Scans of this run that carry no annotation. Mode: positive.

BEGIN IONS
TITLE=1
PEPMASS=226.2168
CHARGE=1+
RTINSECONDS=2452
58.0461 2
81.0992 4
98.0933 5
100.1274 22
123.1544 11
124.1226 6
127.1005 7
128.9699 8
136.8837 21
138.1086 11
141.0119 17
142.0312 5
149.1304 4
150.1128 13
152.1107 4
154.1380 7
155.1440 21
163.1374 5
164.0932 7
166.1250 55
167.1054 43
169.1149 7
178.9885 4
181.1598 5
184.1321 21
193.2141 15
194.2352 4
199.1684 6
208.2112 100
209.2270 45
210.1564 6
END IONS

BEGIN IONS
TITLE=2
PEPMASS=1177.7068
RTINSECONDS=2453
884.8016 17
885.7700 47
886.7917 100
1159.9799 5
END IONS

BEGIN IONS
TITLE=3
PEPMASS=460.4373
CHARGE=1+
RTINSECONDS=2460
99.1221 3
112.9990 32
121.0634 3
130.9530 100
139.0984 3
141.0240 4
149.0353 3
150.9287 3
153.1334 2
179.1551 4
226.2273 2
255.2173 2
283.3144 3
315.1803 4
332.4141 3
339.3017 5
349.3704 2
356.4243 3
359.3849 5
374.2989 5
375.2868 11
376.0562 2
377.4008 12
383.3175 4
400.4814 8
402.2553 6
404.3011 4
405.4211 11
411.4106 5
415.4853 6
419.4416 3
425.2380 4
442.3993 24
443.3513 31
444.3929 3
451.8954 3
END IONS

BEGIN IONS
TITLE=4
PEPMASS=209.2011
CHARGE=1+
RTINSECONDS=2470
95.1042 2
109.1029 6
125.1130 2
151.1057 5
153.1595 6
163.1684 6
164.1929 2
166.0094 5
167.2041 7
167.9874 5
173.0673 3
177.1711 3
181.2230 5
191.1563 100
END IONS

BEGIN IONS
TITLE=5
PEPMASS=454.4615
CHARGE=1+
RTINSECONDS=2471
150.0138 2
184.2380 4
227.1758 3
231.1457 2
234.0587 2
239.2234 2
251.2186 2
258.1642 3
269.2193 2
282.2770 3
283.1736 3
285.1875 4
297.2200 4
311.3113 3
325.2789 3
329.1998 3
341.3245 4
349.3981 3
357.2206 4
367.2915 4
369.0103 4
378.2781 2
381.2770 4
391.3239 8
394.2843 7
396.8790 4
408.6782 4
409.4708 13
413.6969 4
418.2637 7
422.3203 3
426.4159 3
436.4413 52
437.3928 100
439.6555 3
445.2470 5
END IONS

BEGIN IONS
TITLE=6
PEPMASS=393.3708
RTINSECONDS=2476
95.0702 3
97.0625 5
109.1452 4
113.1263 5
115.1422 4
123.1498 5
125.1002 3
137.1593 6
139.1224 6
141.1290 4
148.9819 21
150.0747 10
151.0691 13
153.1844 3
165.1262 7
169.1162 4
175.1568 3
197.1789 4
209.1627 3
211.2126 3
221.7753 3
223.2561 4
263.2114 7
279.2514 5
280.2567 11
281.1869 17
305.3691 9
315.0721 4
323.0076 3
333.3689 13
348.3407 3
349.3515 6
361.4014 4
375.4018 100
376.3392 83
377.2710 3
END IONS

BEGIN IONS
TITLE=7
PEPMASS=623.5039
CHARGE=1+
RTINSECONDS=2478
169.0866 3
170.9945 3
173.0705 3
175.1103 5
201.2411 4
202.0632 3
203.2470 6
263.3065 5
267.1485 5
269.1756 13
301.2979 3
312.0707 3
337.2154 83
338.2842 3
339.2947 100
340.3701 3
341.2243 6
343.2633 3
361.2535 3
367.3747 3
440.4631 3
451.4459 3
538.2989 7
539.2269 4
543.3809 4
547.6552 3
549.6273 3
551.5037 3
560.8325 3
563.5387 9
565.5224 5
566.3862 5
567.4971 14
605.5228 20
606.4975 13
615.3126 4
END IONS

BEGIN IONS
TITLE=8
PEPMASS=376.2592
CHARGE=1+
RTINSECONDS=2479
96.9949 7
108.0046 7
111.0368 11
151.0023 9
152.0977 11
165.0795 10
179.1149 9
209.2017 8
244.2086 22
245.2256 8
249.1083 8
256.0293 9
257.3070 7
258.2523 10
265.1640 7
275.1444 11
278.3080 8
291.0839 23
292.0792 22
293.3042 16
294.1601 7
302.1924 58
316.1914 11
319.1255 65
320.2218 100
321.2703 8
329.3122 7
330.3583 6
331.2819 27
332.3041 11
341.2691 8
347.1666 16
348.2848 5
351.0619 7
359.3553 47
360.1708 20
END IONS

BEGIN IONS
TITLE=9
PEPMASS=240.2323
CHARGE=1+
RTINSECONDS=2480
72.0265 13
83.9429 3
95.0937 8
99.0888 10
105.0712 13
122.0801 14
123.0886 9
125.0967 11
128.1531 4
132.9143 16
136.1037 4
137.1499 13
140.1762 12
155.1419 8
164.1757 13
168.1721 24
178.1199 6
181.1537 70
182.1155 47
184.1703 18
192.9604 3
196.0964 14
198.1952 8
204.1929 14
206.2273 47
208.1517 10
208.8429 23
212.1736 20
223.2390 100
224.2784 12
END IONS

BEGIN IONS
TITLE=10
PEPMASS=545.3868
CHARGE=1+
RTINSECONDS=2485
171.0442 6
177.2010 6
208.0523 6
262.0827 5
309.3195 6
355.4391 9
356.4416 5
378.4532 4
383.3268 7
397.3441 5
398.6863 4
403.3690 6
414.3347 8
415.3080 5
425.3275 5
433.3134 7
445.1578 4
450.0917 5
459.4854 6
461.0697 9
463.4118 4
471.5344 9
482.4851 14
485.4067 39
486.5578 7
488.6645 14
489.4590 18
499.5109 26
500.4316 100
501.3379 7
503.4652 15
512.4450 4
526.2502 14
527.5027 90
528.2953 10
536.8725 10
END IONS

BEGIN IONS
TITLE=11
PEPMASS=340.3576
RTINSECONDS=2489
88.0380 3
123.0863 3
168.1966 2
174.9742 2
249.2254 3
250.2411 2
268.3291 14
269.3201 3
284.3234 100
285.0912 3
294.9754 4
296.3696 55
297.2381 4
298.0892 4
322.3506 13
END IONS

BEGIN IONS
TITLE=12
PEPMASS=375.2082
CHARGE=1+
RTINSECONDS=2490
263.0831 18
319.1455 71
375.2078 100
END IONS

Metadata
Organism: Homo sapiens
Instrument: LTQ Orbitrap Velos
Method: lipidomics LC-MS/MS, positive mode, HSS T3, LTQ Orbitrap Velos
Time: 0 h
Treatment: mock infection (no virus)
Material: primary lung fibroblasts
Data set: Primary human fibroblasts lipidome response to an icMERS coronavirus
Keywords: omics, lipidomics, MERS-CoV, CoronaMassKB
